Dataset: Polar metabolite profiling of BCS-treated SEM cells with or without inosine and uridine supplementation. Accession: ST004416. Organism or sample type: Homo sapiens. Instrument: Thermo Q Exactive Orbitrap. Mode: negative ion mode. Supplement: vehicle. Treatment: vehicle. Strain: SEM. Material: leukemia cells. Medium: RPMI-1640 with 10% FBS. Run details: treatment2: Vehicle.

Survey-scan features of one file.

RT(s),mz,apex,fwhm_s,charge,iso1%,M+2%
264,257.996,2.2e7,102,-,-,-
264,398.967,7.7e6,31,-,-,-
264,257.873,7.4e6,24,-,-,-
264,201.022,4.1e6,40,-,-,-
264,207.983,2.9e6,40,-,-,-
264,286.972,2.0e6,10,-,-,-
265,110.992,4.9e7,9,-,-,-
265,154.986,1.1e7,29,-,-,-
265,193.008,9.8e6,105,-,-,-
265,277.975,7.4e6,100,-,-,-
265,124.000,6.3e6,76,-,-,-
265,94.996,5.4e6,13,-,-,-
265,262.988,4.1e6,28,-,-,-
265,197.992,2.1e6,21,-,-,-
265,246.985,1.6e6,13,-,-,-
266,227.005,2.0e7,98,-,-,-
266,199.983,8.3e6,93,-,-,-
266,168.047,2.8e6,43,-,-,-
267,350.975,1.6e8,102,-,-,-
267,139.991,3.0e7,100,1,9,-
267,306.970,3.5e6,7,-,-,-
267,310.977,2.5e6,8,-,-,-
268,153.994,1.4e7,18,-,-,-
268,138.990,5.8e6,10,-,-,-
268,175.011,5.1e6,87,-,-,-
268,205.975,3.9e6,24,-,-,-
268,228.997,3.0e6,25,-,-,-
268,139.024,2.4e6,38,-,-,-
268,202.014,1.9e6,20,-,-,-
268,169.997,1.8e6,12,-,-,-
269,394.992,2.0e7,98,-,-,-
269,147.016,1.8e6,10,-,-,-
271,257.955,3.5e6,15,-,-,-
271,394.915,3.0e6,9,-,-,-
271,88.108,2.9e6,55,-,-,-
272,397.963,4.2e7,93,-,-,-
272,124.000,6.3e6,9,-,-,-
272,277.996,4.3e6,45,-,-,-
272,307.003,3.6e6,13,-,-,-
272,153.990,3.1e6,20,-,-,-
273,308.981,5.0e7,98,-,-,-
273,110.992,5.0e7,13,-,-,-
273,216.979,8.8e6,97,-,-,-
273,257.876,3.6e6,15,-,-,-
273,202.988,3.4e6,72,-,-,-
273,151.995,2.1e6,25,-,-,-
274,275.979,6.6e7,101,-,-,-
274,151.982,9.1e6,10,-,-,-
274,395.015,4.0e6,8,-,-,-
274,138.992,3.4e6,17,-,-,-
274,379.006,2.9e6,16,-,-,-
275,260.992,3.9e7,89,1,15,-
275,394.944,1.9e7,84,-,-,-
275,394.930,7.5e6,59,-,-,-
275,107.992,6.8e6,17,-,-,-
275,256.974,6.1e6,94,-,-,-
275,261.989,2.3e6,24,-,-,-
276,257.970,2.0e7,98,-,-,-
276,215.995,7.2e6,95,-,-,-
276,152.985,3.6e6,17,-,-,-
277,790.941,6.8e8,59,1,35,24
277,87.997,9.9e6,55,-,-,-
277,214.988,4.4e6,61,-,-,-
277,88.107,4.1e6,49,-,-,-
277,321.985,3.8e6,15,-,-,-
277,353.974,2.7e6,32,-,-,-
277,88.218,1.7e6,11,-,-,-
279,122.992,5.4e7,17,-,-,-
279,87.885,3.2e7,31,-,-,-
279,155.994,1.3e7,95,-,-,-
279,140.992,2.5e6,11,-,-,-
279,138.970,1.8e6,20,-,-,-
280,308.990,7.2e6,82,-,-,-
280,394.915,3.0e6,7,-,-,-
280,277.990,2.6e6,18,-,-,-
280,138.993,2.5e6,5,-,-,-
280,260.969,2.2e6,18,-,-,-
280,241.974,1.8e6,22,-,-,-
281,793.941,5.1e7,59,1,34,10
281,188.985,3.3e6,17,-,-,-
281,164.990,2.9e6,16,-,-,-
281,78.906,1.8e6,89,-,-,-
282,306.985,5.5e8,99,-,-,-
282,121.000,2.1e6,26,-,-,-
283,153.994,1.4e7,17,1,20,-
283,258.094,7.1e6,9,-,-,-
283,138.991,3.9e6,31,-,-,-
283,174.003,3.8e6,68,-,-,-
283,167.989,2.6e6,51,-,-,-
283,189.980,2.3e6,11,-,-,-
283,173.007,2.0e6,11,-,-,-
283,169.996,1.6e6,9,-,-,-
284,394.965,3.0e9,97,1,16,8
284,276.988,2.7e7,80,-,-,-
284,257.872,8.0e6,16,-,-,-
284,394.758,7.0e6,16,-,-,-
284,98.743,6.4e6,91,-,-,-
284,306.967,5.4e6,38,-,-,-
284,106.997,4.4e6,14,-,-,-
284,395.167,4.3e6,14,-,-,-
284,152.986,3.5e6,23,-,-,-
284,175.983,2.6e6,13,-,-,-
284,212.018,2.6e6,16,-,-,-
284,258.097,2.4e6,15,-,-,-
284,233.977,2.3e6,9,-,-,-
284,88.105,2.2e6,69,-,-,-
284,164.019,2.1e6,15,-,-,-
284,122.990,1.8e6,11,-,-,-
284,198.987,1.6e6,6,-,-,-
286,153.998,2.9e8,99,-,-,-
286,307.989,7.2e7,98,-,-,-
286,584.977,4.6e6,8,-,-,-
287,258.008,2.9e6,6,-,-,-
287,234.985,2.3e6,16,-,-,-
287,141.986,1.7e6,16,-,-,-
288,235.978,2.0e6,6,-,-,-
291,426.937,1.0e7,23,1,19,-
291,130.089,2.9e6,13,-,-,-
291,395.007,2.4e6,51,-,-,-
291,147.031,1.9e6,15,-,-,-
291,394.915,1.8e6,13,-,-,-
292,379.007,5.7e6,12,-,-,-
292,226.019,2.3e6,14,-,-,-
295,422.996,7.5e6,12,-,-,-
295,181.993,2.8e6,37,-,-,-
297,138.003,1.8e6,22,-,-,-
297,428.932,1.8e6,14,-,-,-
302,394.750,2.2e6,9,-,-,-
304,257.872,2.7e6,28,-,-,-
305,395.179,2.3e6,5,-,-,-
306,87.885,9.2e6,10,-,-,-
306,594.978,3.7e6,57,1,34,-
313,153.994,4.8e6,16,1,15,11
313,87.884,3.2e6,12,-,-,-
313,394.915,1.7e6,27,-,-,-
315,277.943,4.7e6,6,-,-,-
315,245.971,3.8e6,6,-,-,-
315,625.950,2.7e6,8,-,-,-
317,87.885,9.2e6,10,-,-,-
317,394.758,2.8e6,23,-,-,-
318,258.094,2.7e6,18,-,-,-
318,395.179,2.7e6,13,-,-,-
324,177.041,3.0e6,22,-,-,-
326,129.021,7.6e6,8,-,-,-
327,416.947,1.9e6,90,-,-,-
332,122.992,6.8e6,23,-,-,-
332,89.024,5.9e6,73,-,-,-
332,99.009,5.1e6,8,-,-,-
332,112.990,4.3e6,7,-,-,-
335,394.930,2.3e6,43,-,-,-
336,143.000,7.9e6,9,1,8,-
336,85.029,2.8e6,27,-,-,-
337,99.009,6.7e6,6,1,5,-
337,111.010,6.3e6,24,1,6,-
337,190.037,4.5e6,22,-,-,-
339,112.989,5.6e6,21,-,-,-
339,390.037,2.6e6,24,-,-,-
339,347.026,1.9e6,16,-,-,-
340,173.010,1.3e7,24,1,6,-
340,139.991,2.3e6,5,-,-,-
341,129.021,2.0e7,21,-,-,-
341,102.020,2.2e6,23,-,-,-
342,409.043,5.8e6,21,1,13,-
342,87.885,5.3e6,15,-,-,-
344,145.015,2.3e6,24,-,-,-
346,233.031,6.9e6,32,-,-,-
347,362.993,2.5e6,49,-,-,-
347,275.013,2.3e6,58,-,-,-
355,114.057,4.0e6,10,1,7,-
359,114.057,4.3e6,12,-,-,-
359,87.885,4.2e6,9,-,-,-
361,128.037,3.9e6,12,-,-,-
363,812.923,3.7e6,94,-,-,-
364,75.009,3.5e6,5,-,-,-
365,128.037,5.4e6,5,1,7,-
365,394.944,4.3e6,14,-,-,-
366,275.041,3.7e6,15,1,12,-
366,275.021,2.3e6,14,1,20,-
372,586.992,9.1e6,24,1,22,8
373,105.020,9.1e6,6,-,-,-
374,364.991,4.4e6,16,-,-,-
374,99.009,2.4e6,5,-,-,-
376,122.992,3.0e6,16,-,-,-
376,423.058,1.7e6,28,1,13,-
377,138.021,2.8e6,28,1,13,-
378,391.033,2.1e7,17,1,12,3
378,105.020,1.1e7,9,1,3,-
378,305.032,9.2e6,15,-,-,-
378,390.037,5.3e6,16,-,-,-
378,219.032,2.6e6,12,-,-,-
378,99.009,2.5e6,18,1,6,-
378,304.036,2.3e6,14,-,-,-
378,461.074,2.3e6,24,1,24,-
378,190.095,1.9e6,16,-,-,-
379,261.061,3.3e7,20,1,11,2
379,191.021,3.2e7,25,1,8,-
379,383.047,7.8e6,15,1,16,3
379,171.031,7.1e6,20,1,10,3
379,180.068,2.2e6,15,-,-,-
381,406.043,3.7e6,20,1,14,-
